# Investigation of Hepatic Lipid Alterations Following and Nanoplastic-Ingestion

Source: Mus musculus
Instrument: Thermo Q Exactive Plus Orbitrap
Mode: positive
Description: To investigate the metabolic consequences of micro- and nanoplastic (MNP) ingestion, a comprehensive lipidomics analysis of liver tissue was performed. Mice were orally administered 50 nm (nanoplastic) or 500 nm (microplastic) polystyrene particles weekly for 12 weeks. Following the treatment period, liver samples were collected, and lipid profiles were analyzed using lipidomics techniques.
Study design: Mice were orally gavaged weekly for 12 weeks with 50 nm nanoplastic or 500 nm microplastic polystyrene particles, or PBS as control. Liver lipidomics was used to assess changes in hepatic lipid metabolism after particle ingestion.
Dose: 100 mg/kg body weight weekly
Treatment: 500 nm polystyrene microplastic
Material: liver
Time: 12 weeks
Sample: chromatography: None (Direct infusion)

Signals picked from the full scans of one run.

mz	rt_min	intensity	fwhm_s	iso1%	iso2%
385.3462	11.02	2.8e4	4	-	-
412.3053	11.02	1.7e4	5	-	-
430.2276	11.03	3.3e4	5	-	-
393.2626	11.03	1.8e4	5	-	-
381.2635	11.03	1.8e4	3	-	-
410.2665	11.03	1.0e4	5	-	-
383.3516	11.04	2.2e4	4	-	-
399.7477	11.04	1.8e4	5	-	-
385.2944	11.04	1.7e4	4	-	-
407.2152	11.04	1.6e4	5	-	-
397.2577	11.04	1.1e4	4	-	-
409.2938	11.04	1.0e4	7	-	-
424.2896	11.04	9.9e3	3	-	-
400.3417	11.05	4.0e4	9	-	-
421.2586	11.05	3.7e4	3	-	-
398.2744	11.05	3.5e4	6	-	-
395.2547	11.05	2.5e4	3	-	-
390.2116	11.05	2.4e4	4	-	-
408.2586	11.06	3.7e4	3	-	-
412.2254	11.06	2.9e4	5	-	-
417.3356	11.06	2.7e4	5	-	-
412.2175	11.06	2.5e4	5	-	-
408.2513	11.06	1.4e4	6	-	-
381.3354	11.06	1.2e4	6	-	-
410.3260	11.07	3.7e4	6	-	-
383.3151	11.07	3.2e4	4	-	-
386.3988	11.07	2.9e4	4	-	-
405.2225	11.07	2.8e4	6	-	-
416.3000	11.07	2.3e4	6	-	-
392.2419	11.07	1.0e4	4	-	-
401.7634	11.07	3.6e4	5	-	-
399.3465	11.07	3.1e4	8	-	-
389.3449	11.07	2.6e4	5	-	-
391.3200	11.07	2.3e4	7	-	-
385.3310	11.07	1.2e4	4	-	-
412.2904	11.07	1.1e4	7	-	-
420.2222	11.07	1.0e4	6	-	-
423.3096	11.07	9.7e3	5	-	-
380.2639	11.07	8.4e3	4	-	-
417.2544	11.08	2.7e4	5	44	-
406.2793	11.08	2.5e4	4	-	-
403.1728	11.08	2.5e4	4	-	-
395.2781	11.08	1.4e4	8	-	-
384.4197	11.08	1.4e4	6	-	-
420.3544	11.08	1.3e4	8	-	-
407.3510	11.08	1.0e4	6	-	-
399.3575	11.09	3.2e4	568	-	-
407.1251	11.09	2.2e4	3	-	-
398.3261	11.09	2.1e4	6	-	-
408.2945	11.09	2.0e4	4	-	-
383.1463	11.09	1.5e4	3	-	-
410.7615	11.10	3.4e4	5	40	-
404.1588	11.10	3.1e4	3	-	-
430.2793	11.10	2.6e4	4	-	-
389.0942	11.10	1.4e4	10	-	-
381.1668	11.10	1.4e4	7	-	-
418.3518	11.10	1.2e4	5	-	-
391.2321	11.10	1.2e4	3	-	-
384.3832	11.11	3.7e4	5	-	-
415.2727	11.11	2.6e4	4	-	-
423.1622	11.11	2.4e4	7	-	-
420.2952	11.11	2.4e4	4	-	-
398.3627	11.11	2.3e4	2	-	-
428.1436	11.11	1.6e4	8	-	-
419.2548	11.11	1.2e4	8	-	-
395.2421	11.11	1.1e4	4	-	-
389.1112	11.11	9.0e3	7	-	-
406.2434	11.12	5.4e4	7	-	-
380.1545	11.12	1.2e4	10	-	-
423.3461	11.12	1.1e4	5	-	-
424.3051	11.13	3.8e4	4	-	-
409.2711	11.13	2.7e4	3	-	-
383.3151	11.13	2.7e4	4	-	-
391.1506	11.13	1.0e4	5	-	-
400.2328	11.14	1.1e4	4	-	-
421.2586	11.15	4.2e4	4	-	-
401.3407	11.15	2.6e4	3	-	-
398.2899	11.16	2.3e4	5	-	-
406.3161	11.16	9.9e3	3	-	-
428.2848	11.17	2.6e4	3	-	-
381.3357	11.17	1.1e4	2	-	-
411.0358	11.17	1.0e4	4	-	-
408.2228	11.17	1.0e4	5	-	-
